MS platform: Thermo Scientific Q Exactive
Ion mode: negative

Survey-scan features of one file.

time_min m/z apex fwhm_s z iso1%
2.99 277.144 1.6e5 5 - -
2.99 134.865 1.4e5 5 - -
2.99 951.544 1.2e5 4 - -
2.99 335.163 1.2e5 4 - -
2.99 243.160 1.1e5 4 - -
2.99 351.102 1.1e5 3 - -
3.00 159.056 8.1e5 5 - -
3.00 307.112 7.5e5 4 1 21
3.00 478.294 6.7e5 5 1 28
3.00 508.341 5.9e5 5 1 27
3.00 303.146 4.8e5 6 - -
3.00 204.066 4.4e5 6 - -
3.00 525.665 4.1e5 5 2 58
3.00 576.286 3.7e5 5 1 34
3.00 504.309 3.5e5 5 1 31
3.00 524.657 3.2e5 6 - -
3.00 514.671 2.7e5 6 - -
3.00 273.066 2.6e5 6 - -
3.00 175.001 2.5e5 43 - -
3.00 428.211 2.5e5 4 - -
3.00 405.906 2.5e5 5 - -
3.00 663.290 2.3e5 5 - -
3.00 481.235 2.3e5 5 - -
3.00 174.056 2.2e5 4 - -
3.00 338.012 1.8e5 5 - -
3.00 309.043 1.7e5 5 - -
3.00 285.126 1.6e5 4 - -
3.00 329.161 1.2e5 4 - -
3.00 509.123 1.1e5 3 - -
3.00 498.263 9.8e5 5 1 33
3.00 643.288 6.9e5 4 - -
3.00 433.235 6.0e5 5 1 28
3.00 544.317 5.2e5 6 1 34
3.00 457.236 4.4e5 6 - -
3.00 501.665 3.3e5 4 2 51
3.00 435.252 3.2e5 5 - -
3.00 605.324 2.5e5 5 - -
3.00 636.331 1.9e5 5 - -
3.00 209.068 1.6e5 8 - -
3.00 816.531 1.4e5 6 - -
3.00 635.321 1.2e5 5 - -
3.00 296.029 1.2e5 5 - -
3.01 173.004 5.8e5 47 - -
3.01 398.104 2.7e5 7 - -
3.01 606.285 2.3e5 5 - -
3.01 132.868 2.3e5 6 - -
3.01 383.208 1.7e5 5 - -
3.01 242.103 1.5e5 8 - -
3.01 684.402 1.5e5 5 - -
3.01 286.050 1.3e5 5 - -
3.01 300.067 1.3e5 9 - -
3.01 502.274 3.0e5 5 1 30
3.01 180.078 2.1e5 8 - -
3.01 527.297 1.5e5 5 - -
3.01 506.233 1.2e5 2 - -
3.02 258.055 8.3e5 7 1 10
3.02 166.018 2.7e5 7 - -
3.02 98.025 2.6e5 50 - -
3.02 518.101 2.6e5 9 - -
3.02 538.166 1.2e5 5 - -
3.02 496.247 1.1e5 5 - -
3.03 515.102 4.1e5 5 - -
3.03 478.120 2.0e5 7 - -
3.03 260.044 2.0e5 5 - -
3.03 329.483 1.3e5 25 - -
3.03 261.055 4.2e5 7 - -
3.03 99.009 4.0e5 8 - -
3.03 294.032 2.9e5 6 - -
3.03 123.949 2.2e5 12 - -
3.03 125.946 2.1e5 15 - -
3.03 444.140 1.6e5 7 - -
3.03 462.989 1.6e5 10 - -
3.03 259.039 1.1e5 9 - -
3.04 142.973 9.2e5 28 - -
3.04 73.029 9.1e5 74 - -
3.04 272.035 1.2e5 8 - -
3.04 131.035 2.0e5 11 - -
3.04 103.040 1.8e5 20 - -
3.04 371.104 1.6e5 13 - -
3.04 586.123 1.4e5 8 - -
3.04 849.317 1.4e5 7 - -
3.04 106.923 1.2e5 10 - -
3.05 140.976 9.4e5 28 - -
3.05 303.979 2.5e5 28 - -
3.05 250.976 1.9e5 10 - -
3.05 305.977 1.2e5 9 - -
3.05 301.982 3.7e5 13 - -
3.05 248.979 3.1e5 27 - -
3.05 328.484 1.2e5 5 - -
3.06 89.969 3.8e5 27 - -
3.06 144.970 3.4e5 27 - -
3.06 305.056 1.9e5 10 - -
3.06 246.982 1.8e5 26 - -
3.06 124.991 1.1e5 11 - -
3.06 193.979 8.1e5 27 - -
3.06 160.842 6.3e5 7 - -
3.06 87.972 5.8e5 27 - -
3.06 162.839 5.6e5 7 - -
3.06 197.973 5.5e5 28 - -
3.06 96.970 5.1e5 22 - -
3.06 115.040 4.3e5 50 - -
3.06 195.811 3.0e5 8 - -
3.06 98.967 2.1e5 32 - -
3.06 199.805 1.8e5 8 - -
3.06 164.836 1.8e5 5 - -
3.06 356.983 1.7e5 9 - -
3.06 409.986 1.2e5 7 - -
3.06 330.481 1.1e5 6 - -
3.07 130.957 1.5e5 43 - -
3.07 405.912 1.4e5 4 - -
3.07 220.971 1.7e5 12 - -
3.08 256.039 2.0e5 26 - -
3.08 299.985 1.5e5 10 - -
3.08 354.985 1.5e5 8 - -
3.08 130.087 4.5e5 44 - -
3.08 197.808 3.6e5 8 - -
3.08 199.970 1.2e5 25 - -
3.09 162.842 1.3e5 11 - -
3.10 116.972 1.7e5 35 - -
3.10 164.839 1.2e5 8 - -
3.11 75.008 7.1e5 41 - -
3.11 210.931 4.0e5 16 - -
3.12 208.934 9.4e5 19 - -
3.12 406.434 1.3e5 10 - -
3.13 116.071 2.3e5 39 - -
3.13 105.989 1.4e5 15 - -
3.15 250.981 2.8e5 12 - -
3.15 405.907 1.4e5 8 - -
3.15 198.954 1.3e5 41 - -
3.16 252.979 1.2e5 11 - -
3.16 312.908 1.2e5 34 - -
3.17 276.978 2.6e5 33 - -
3.20 330.919 1.7e5 32 - -
3.28 816.531 1.3e5 14 - -
3.39 162.839 7.6e5 1 - -
3.39 160.842 7.5e5 1 - -
3.39 197.808 4.5e5 2 - -
3.39 195.811 3.6e5 1 - -
3.39 164.836 2.3e5 1 - -
3.39 199.805 2.1e5 2 - -
3.40 533.120 2.5e5 16 - -
3.40 619.289 1.1e5 6 1 36
3.41 96.922 2.2e5 41 - -
3.41 99.009 2.0e5 2 - -
3.42 108.902 1.2e5 47 - -
3.42 241.073 2.6e5 9 1 25
3.42 478.120 2.0e5 13 - -
3.43 405.905 3.5e5 4 1 28
3.43 406.423 2.7e5 4 1 27
3.43 849.317 2.2e5 6 1 53
3.43 480.117 1.6e5 7 1 28
3.43 531.123 2.2e5 22 - -
3.44 442.143 6.2e5 8 1 26
3.44 218.103 3.8e5 13 1 12
3.44 378.132 2.9e5 12 1 26
3.45 95.025 6.5e5 11 1 5
3.46 405.910 2.6e5 5 1 27
3.47 366.161 3.2e5 14 1 25
3.52 405.902 2.2e5 7 - -
3.53 406.437 1.4e5 4 - -
3.54 128.999 1.5e5 57 - -
3.74 279.614 3.8e5 24 - -
3.77 327.233 1.4e5 4 1 20
3.79 248.080 1.2e5 20 2 24
3.82 280.622 1.4e5 21 2 31
3.84 130.066 1.6e5 35 1 12
3.91 224.007 1.8e5 49 - -
3.93 118.001 2.0e5 49 - -
3.97 186.103 5.3e5 129 1 12
3.99 195.139 1.2e5 12 1 13
3.99 135.971 1.9e5 148 - -
4.00 83.025 3.0e5 61 - -
4.02 236.105 1.5e5 13 - -
4.02 144.035 1.2e5 44 - -
4.03 126.905 6.5e5 58 - -
4.03 329.152 4.5e5 13 1 18
4.03 116.004 3.0e5 47 - -
4.03 221.154 1.2e5 15 1 15
4.05 331.149 1.4e5 12 - -
4.10 242.122 1.3e5 9 - -
4.11 189.004 6.7e5 22 - -
4.14 250.993 1.7e5 18 - -
4.16 155.108 4.1e5 11 1 11
4.16 172.040 2.0e5 14 - -
4.17 250.001 4.0e5 18 - -
4.17 223.997 2.9e5 15 - -
4.18 161.009 3.2e5 23 - -
4.18 153.092 1.7e5 8 - -
4.21 295.609 1.3e5 23 - -
4.21 101.024 5.8e5 26 1 6
4.21 179.035 2.5e5 11 - -
4.22 422.162 7.6e5 5 1 27
4.22 177.040 2.2e5 13 - -
4.22 190.014 1.5e5 20 - -
4.22 222.010 1.4e5 48 - -
4.22 417.231 1.3e5 7 1 19
4.22 106.041 1.5e5 8 - -
4.24 202.091 2.4e5 8 - -
4.24 135.045 3.0e5 52 - -
4.25 555.272 9.7e5 7 1 34
